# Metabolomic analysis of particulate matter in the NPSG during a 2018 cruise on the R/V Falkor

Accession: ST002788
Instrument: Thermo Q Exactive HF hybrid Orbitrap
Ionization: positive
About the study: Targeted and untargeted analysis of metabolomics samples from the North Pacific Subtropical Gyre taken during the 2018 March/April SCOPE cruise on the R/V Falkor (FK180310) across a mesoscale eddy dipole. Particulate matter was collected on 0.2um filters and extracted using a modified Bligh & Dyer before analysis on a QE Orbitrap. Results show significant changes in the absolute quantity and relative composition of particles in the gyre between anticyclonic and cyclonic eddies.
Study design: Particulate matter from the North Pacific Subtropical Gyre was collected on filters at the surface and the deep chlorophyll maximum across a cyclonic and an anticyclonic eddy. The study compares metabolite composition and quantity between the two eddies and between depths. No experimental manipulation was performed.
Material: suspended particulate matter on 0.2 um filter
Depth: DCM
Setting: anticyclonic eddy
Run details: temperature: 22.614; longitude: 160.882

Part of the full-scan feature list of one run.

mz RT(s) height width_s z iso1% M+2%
148.097 179 5.9e4 26 - - -
305.179 179 4.9e4 11 - - -
181.170 180 2.3e5 519 - - -
466.302 180 8.2e4 132 - - -
103.087 180 5.4e4 15 - - -
141.054 180 5.1e4 10 - - -
357.967 183 6.4e4 31 - - -
93.045 184 8.9e4 20 - - -
281.174 184 5.8e4 11 - - -
147.984 185 8.1e4 95 - - -
103.956 186 9.0e4 158 - - -
248.185 186 5.1e4 6 - - -
113.071 187 7.8e4 29 - - -
221.154 187 6.3e4 8 - - -
330.264 187 5.0e4 12 - - -
116.071 188 2.1e5 26 - - -
270.134 188 9.9e4 57 - - -
446.275 188 8.3e4 58 - - -
165.062 188 6.0e4 20 - - -
140.021 188 5.8e4 10 - - -
100.025 188 5.8e4 10 - - -
383.400 188 5.4e4 8 - - -
125.079 189 9.8e4 26 - - -
83.050 189 7.9e4 16 - - -
369.227 189 5.8e4 5 - - -
227.092 189 5.5e4 14 - - -
111.040 189 5.5e4 18 - - -
94.547 190 6.9e4 29 - - -
462.306 191 6.8e4 13 - - -
154.080 193 1.2e5 15 - - -
256.155 193 5.4e4 9 - - -
172.091 194 1.1e5 19 - - -
244.118 194 5.9e4 12 - - -
214.064 195 1.4e5 28 - - -
96.045 195 6.9e4 6 - - -
259.118 195 6.3e4 8 - - -
147.092 196 5.6e4 6 - - -
151.148 197 7.1e4 104 - - -
426.270 197 6.7e4 25 - - -
227.092 197 6.4e4 11 - - -
169.050 197 6.0e4 33 - - -
325.164 197 5.8e4 9 - - -
112.051 198 1.0e5 39 - - -
149.060 198 6.7e4 6 - - -
259.154 198 5.9e4 9 - - -
161.132 198 5.6e4 8 - - -
276.217 198 5.6e4 6 - - -
351.221 200 6.5e4 83 - - -
271.116 201 7.7e4 97 - - -
141.054 201 6.5e4 23 - - -
452.286 201 6.4e4 15 - - -
492.281 201 5.8e4 10 - - -
96.089 201 5.3e4 5 - - -
105.045 201 5.2e4 8 - - -
205.122 201 4.9e4 7 - - -
194.067 202 1.0e5 16 - - -
394.207 202 6.6e4 27 - - -
362.181 202 6.5e4 40 - - -
122.071 202 6.2e4 7 - - -
311.147 203 5.8e4 29 - - -
420.223 203 5.9e4 13 - - -
406.207 203 5.7e4 5 - - -
150.085 205 7.4e4 15 - - -
393.232 205 5.4e4 7 - - -
244.118 205 5.2e4 11 - - -
248.186 206 7.0e4 21 - - -
194.085 206 6.4e4 28 - - -
196.091 206 6.4e4 5 - - -
251.985 206 5.2e4 10 - - -
221.154 206 5.2e4 4 - - -
157.170 207 6.1e4 6 - - -
110.097 207 5.9e4 12 - - -
161.132 207 5.9e4 15 - - -
164.101 208 1.4e5 25 - - -
182.077 209 6.9e4 16 - - -
294.952 210 5.8e4 23 - - -
325.164 210 5.8e4 5 - - -
340.197 210 5.4e4 11 - - -
272.092 211 9.3e4 15 - - -
127.112 211 5.5e4 5 - - -
94.547 211 5.4e4 5 - - -
256.154 213 6.5e4 15 - - -
100.025 213 5.9e4 13 - - -
418.280 215 7.7e4 17 - - -
281.174 215 6.3e4 11 - - -
235.132 215 5.5e4 9 - - -
173.117 215 5.5e4 9 - - -
267.121 216 6.7e4 94 - - -
462.306 216 5.2e4 10 - - -
492.280 217 6.6e4 14 - - -
388.269 217 5.7e4 10 - - -
218.102 217 5.6e4 15 - - -
237.112 217 5.5e4 6 - - -
323.187 217 5.0e4 7 - - -
346.259 219 6.9e4 12 - - -
147.080 219 6.3e4 25 - - -
278.211 219 6.0e4 12 - - -
112.062 220 6.7e4 17 - - -
243.207 223 7.3e4 34 - - -
84.081 223 6.2e4 27 - - -
315.180 224 1.1e5 457 - - -
140.107 224 8.4e4 127 - - -
454.265 224 8.1e4 162 - - -
115.087 224 7.8e4 12 - - -
214.107 224 6.4e4 26 - - -
161.133 224 6.1e4 10 - - -
141.113 225 1.8e5 20 - - -
343.212 225 7.1e4 27 - - -
315.301 225 6.7e4 23 - - -
164.107 225 5.7e4 5 - - -
449.089 227 1.4e5 17 - - -
452.249 227 7.5e4 14 - - -
241.004 227 7.2e4 5 - - -
119.069 227 6.6e4 37 - - -
221.154 227 6.2e4 12 - - -
271.154 228 1.5e5 461 - - -
525.085 228 1.2e5 9 - - -
386.042 228 9.6e4 15 - - -
184.097 228 7.6e4 96 - - -
271.190 228 7.6e4 162 - - -
184.105 228 7.0e4 53 - - -
142.123 228 6.9e4 52 - - -
284.197 228 6.8e4 14 - - -
128.107 228 6.8e4 35 - - -
179.082 228 6.6e4 7 - - -
394.207 228 6.5e4 20 - - -
480.281 228 6.5e4 11 - - -
297.132 228 6.4e4 40 - - -
388.269 228 6.2e4 6 - - -
379.216 228 5.9e4 10 - - -
281.138 228 5.8e4 18 - - -
426.270 228 5.8e4 4 - - -
120.033 229 1.5e5 15 - - -
121.030 229 8.7e4 12 - - -
141.054 229 5.5e4 15 - - -
126.066 230 2.0e5 271 - - -
143.107 230 5.9e4 14 - - -
228.131 231 7.7e4 16 - - -
325.164 231 7.5e4 69 - - -
122.072 231 7.3e4 7 - - -
418.280 231 6.9e4 24 - - -
323.188 231 5.4e4 8 - - -
94.547 232 7.9e4 9 - - -
143.070 232 7.7e4 128 - - -
295.190 233 7.0e4 141 - - -
119.090 233 5.6e4 5 - - -
96.045 233 7.9e4 61 - - -
117.103 233 6.0e4 37 - - -
205.122 234 6.8e4 14 - - -
294.952 235 5.9e4 15 - - -
150.091 236 1.5e5 480 - - -
195.081 236 1.1e5 45 - - -
207.138 236 8.1e4 158 - - -
147.080 236 6.3e4 8 - - -
140.021 236 5.7e4 11 - - -
127.112 236 5.1e4 6 - - -
288.217 237 8.6e4 47 - - -
466.265 237 6.9e4 14 - - -
172.133 237 6.5e4 11 - - -
278.211 237 6.2e4 5 - - -
315.301 238 5.1e4 5 - - -
243.159 239 6.9e4 83 - - -
143.154 239 6.3e4 15 - - -
343.212 239 6.3e4 12 - - -
83.086 239 6.0e4 8 - - -
114.066 241 2.1e5 16 - - -
294.155 242 7.7e4 19 - - -
119.090 242 5.6e4 4 - - -
133.084 243 9.1e4 15 - - -
152.082 243 7.5e4 99 - - -
462.270 243 7.0e4 15 - - -
338.181 243 6.3e4 16 - - -
256.155 243 6.2e4 36 - - -
147.092 243 6.2e4 13 - - -
212.136 243 5.9e4 10 - - -
196.083 243 6.0e4 8 - - -
290.269 243 6.0e4 6 - - -
149.014 243 5.3e4 7 - - -
101.079 244 7.8e4 121 - - -
180.096 244 6.1e4 8 - - -
134.090 245 1.2e5 17 - - -
243.207 245 6.0e4 17 - - -
354.940 246 5.7e4 7 - - -
165.062 246 5.7e4 18 - - -
140.021 246 5.6e4 28 - - -
140.107 248 6.9e4 14 - - -
84.081 248 6.6e4 26 - - -
359.206 248 6.0e4 16 - - -
351.221 248 5.9e4 22 - - -
232.118 248 5.8e4 14 - - -
193.122 249 2.5e5 477 - - -
163.112 249 1.1e5 458 - - -
135.097 249 6.7e4 6 - - -
294.952 249 6.6e4 8 - - -
311.147 249 6.4e4 35 - - -
167.118 249 6.2e4 20 - - -
466.265 249 6.0e4 16 - - -
141.054 249 5.9e4 17 - - -
237.112 249 5.6e4 22 - - -
227.092 249 5.4e4 11 - - -
357.968 249 5.3e4 11 - - -
137.046 250 1.9e5 19 - - -
234.077 250 7.7e4 75 - - -
452.249 250 6.6e4 14 - - -
117.103 250 6.5e4 15 - - -
394.207 250 6.2e4 19 - - -
281.138 250 5.9e4 8 - - -
173.117 250 5.8e4 19 - - -
103.087 250 5.4e4 17 - - -
227.201 250 4.7e4 5 - - -
113.071 251 5.3e4 19 - - -
146.118 253 9.1e4 21 - - -
168.088 253 7.9e4 15 - - -
228.131 253 6.4e4 12 - - -
194.085 253 6.3e4 12 - - -
116.119 253 6.3e4 20 - - -
96.089 253 5.1e4 5 - - -
151.148 253 8.2e4 111 - - -
94.547 253 6.9e4 9 - - -
169.050 253 6.6e4 50 - - -
161.133 253 5.8e4 4 - - -
152.047 255 5.3e4 8 - - -
388.269 257 6.4e4 10 - - -
196.108 257 5.1e4 7 - - -
120.081 258 2.3e5 21 - - -
158.118 258 1.3e5 36 - - -
418.280 258 7.2e4 18 - - -
354.940 258 6.6e4 6 - - -
182.077 258 6.5e4 31 - - -
232.118 258 6.2e4 12 - - -
492.280 259 6.1e4 5 - - -
146.093 259 5.8e4 11 - - -
343.212 259 5.7e4 10 - - -
147.080 260 5.8e4 25 - - -
411.989 262 9.3e4 57 - - -
446.275 262 6.4e4 9 - - -
97.040 262 6.2e4 51 - - -
161.132 262 4.8e4 8 - - -
128.131 263 1.0e5 21 - - -
195.027 263 7.5e4 15 - - -
281.174 263 6.3e4 8 - - -
96.089 264 5.3e4 6 - - -
149.014 264 4.6e4 7 - - -
174.137 265 1.5e5 16 - - -
177.055 265 9.4e4 328 - - -
299.185 265 6.6e4 16 - - -
294.952 265 5.6e4 11 - - -
98.097 265 5.3e4 6 - - -
259.154 266 5.6e4 17 - - -
218.102 266 5.1e4 11 - - -
394.207 268 5.1e4 7 - - -
174.022 269 8.5e4 10 - - -
313.143 270 5.8e4 6 - - -
140.143 273 7.5e4 72 - - -
117.103 273 6.8e4 10 - - -
446.275 273 6.0e4 5 - - -
291.164 273 6.0e4 6 - - -
393.232 273 5.5e4 10 - - -
416.264 273 5.1e4 8 - - -
192.123 273 2.3e5 19 - - -
411.989 273 6.5e4 26 - - -
492.281 273 6.1e4 17 - - -
281.138 273 6.0e4 47 - - -
406.207 273 5.2e4 14 - - -
143.154 273 5.2e4 10 - - -
185.154 274 7.9e4 141 - - -
426.270 274 7.6e4 24 - - -
362.181 274 6.3e4 5 - - -
283.283 274 5.2e4 5 - - -
100.025 275 6.2e4 9 - - -
167.118 275 5.6e4 19 - - -
96.089 275 5.5e4 7 - - -
143.107 275 5.0e4 8 - - -
167.093 276 7.2e4 39 - - -
278.211 276 6.3e4 28 - - -
238.107 276 6.0e4 14 - - -
117.103 279 6.2e4 7 - - -
232.118 279 5.6e4 5 - - -
212.140 280 2.0e5 21 - - -
237.112 280 6.5e4 12 - - -
200.128 280 6.5e4 40 - - -
446.275 280 6.3e4 18 - - -
103.087 281 6.1e4 23 - - -
96.045 281 5.8e4 20 - - -
173.117 281 5.4e4 11 - - -
155.082 282 7.4e4 15 - - -
168.150 283 8.3e4 21 - - -
281.174 283 7.3e4 28 - - -
182.077 283 6.0e4 18 - - -
161.132 283 5.7e4 33 - - -
165.062 283 7.7e4 58 - - -
157.170 283 6.3e4 33 - - -
119.090 283 6.2e4 39 - - -
204.079 284 1.0e5 17 - - -
98.069 284 9.2e4 334 - - -
318.155 284 7.7e4 151 - - -
184.105 284 7.0e4 35 - - -
338.181 284 6.5e4 22 - - -
169.050 284 5.8e4 8 - - -
140.021 284 5.4e4 13 - - -
159.028 285 8.7e4 15 - - -
142.086 285 7.8e4 25 - - -
351.221 285 6.0e4 20 - - -
142.123 285 5.7e4 5 - - -
147.080 285 5.2e4 13 - - -
194.085 287 6.6e4 26 - - -
126.092 287 6.3e4 35 - - -
147.092 287 6.2e4 11 - - -
128.107 287 5.3e4 15 - - -
228.098 289 1.7e5 18 - - -
259.118 289 7.5e4 99 - - -
228.131 289 6.9e4 34 - - -
420.223 289 6.7e4 31 - - -
230.175 289 6.4e4 27 - - -
143.107 289 5.4e4 5 - - -
243.207 290 6.9e4 16 - - -
297.132 290 6.9e4 32 - - -
340.197 290 6.7e4 15 - - -
116.119 290 6.3e4 8 - - -
426.270 292 6.5e4 10 - - -
394.208 292 6.3e4 13 - - -
232.118 293 5.9e4 16 - - -
97.040 293 5.9e4 17 - - -
84.081 294 5.7e4 19 - - -
105.045 295 5.3e4 10 - - -
295.190 296 7.7e4 48 - - -
299.185 296 6.9e4 33 - - -
169.050 296 6.0e4 16 - - -
369.228 296 5.9e4 9 - - -
147.092 296 5.7e4 6 - - -
173.081 296 5.3e4 11 - - -
218.102 296 5.3e4 8 - - -
119.069 297 6.7e4 14 - - -
150.077 297 6.6e4 7 - - -
194.085 297 6.5e4 30 - - -
237.112 297 5.7e4 6 - - -
284.197 297 5.5e4 6 - - -
143.107 297 5.2e4 6 - - -
295.153 299 5.3e4 10 - - -
83.050 300 7.3e4 125 - - -
100.025 300 5.7e4 11 - - -
140.079 300 5.4e4 13 - - -
145.105 301 2.5e5 18 - - -
418.280 301 6.1e4 16 - - -
227.091 301 5.9e4 6 - - -
173.117 301 5.6e4 20 - - -
411.989 302 6.3e4 12 - - -
90.055 303 6.5e4 14 - - -
388.270 303 5.9e4 5 - - -
96.089 303 5.8e4 31 - - -
311.147 304 6.9e4 39 - - -
354.051 304 6.2e4 6 - - -
141.054 304 6.0e4 14 - - -
251.985 304 5.9e4 8 - - -
149.060 304 5.7e4 5 - - -
94.547 307 8.9e4 61 - - -
140.021 307 5.8e4 13 - - -
77.073 309 9.1e4 15 - - -
288.217 309 7.1e4 57 - - -
214.107 309 6.3e4 6 - - -
117.103 309 6.2e4 7 - - -
362.181 309 5.9e4 5 - - -
399.145 309 5.4e4 6 - - -
172.133 309 5.3e4 5 - - -
281.175 309 5.0e4 5 - - -
446.275 310 6.5e4 7 - - -
379.216 311 5.5e4 14 - - -
290.269 311 5.5e4 7 - - -
96.045 311 5.4e4 13 - - -
429.005 312 9.7e4 19 - - -
353.236 312 7.0e4 50 - - -
326.056 313 2.2e5 20 - - -
147.984 313 8.7e4 124 - - -
196.116 313 8.6e4 20 - - -
159.117 313 7.8e4 217 - - -
167.118 313 6.6e4 25 - - -
142.123 313 6.4e4 5 - - -
354.940 313 5.9e4 6 - - -
384.109 314 1.5e5 21 - - -
311.185 314 1.3e5 249 - - -
274.274 314 1.2e5 302 - - -
197.122 314 1.0e5 20 - - -
283.115 314 9.0e4 181 - - -
418.280 314 6.3e4 5 - - -
143.154 314 5.6e4 6 - - -
227.091 314 5.3e4 11 - - -
313.044 318 6.4e4 7 - - -
369.189 318 6.0e4 9 - - -
280.263 319 9.5e4 487 - - -
221.117 319 7.6e4 314 - - -
157.170 320 1.0e5 67 - - -
100.025 320 6.4e4 7 - - -
139.030 321 1.8e5 17 - - -
184.105 321 8.6e4 23 - - -
139.086 321 6.9e4 26 - - -
169.049 321 6.7e4 6 - - -
116.052 322 2.5e5 17 - - -
228.092 322 1.3e5 12 - - -
251.128 322 1.1e5 456 - - -
225.148 322 1.1e5 458 - - -
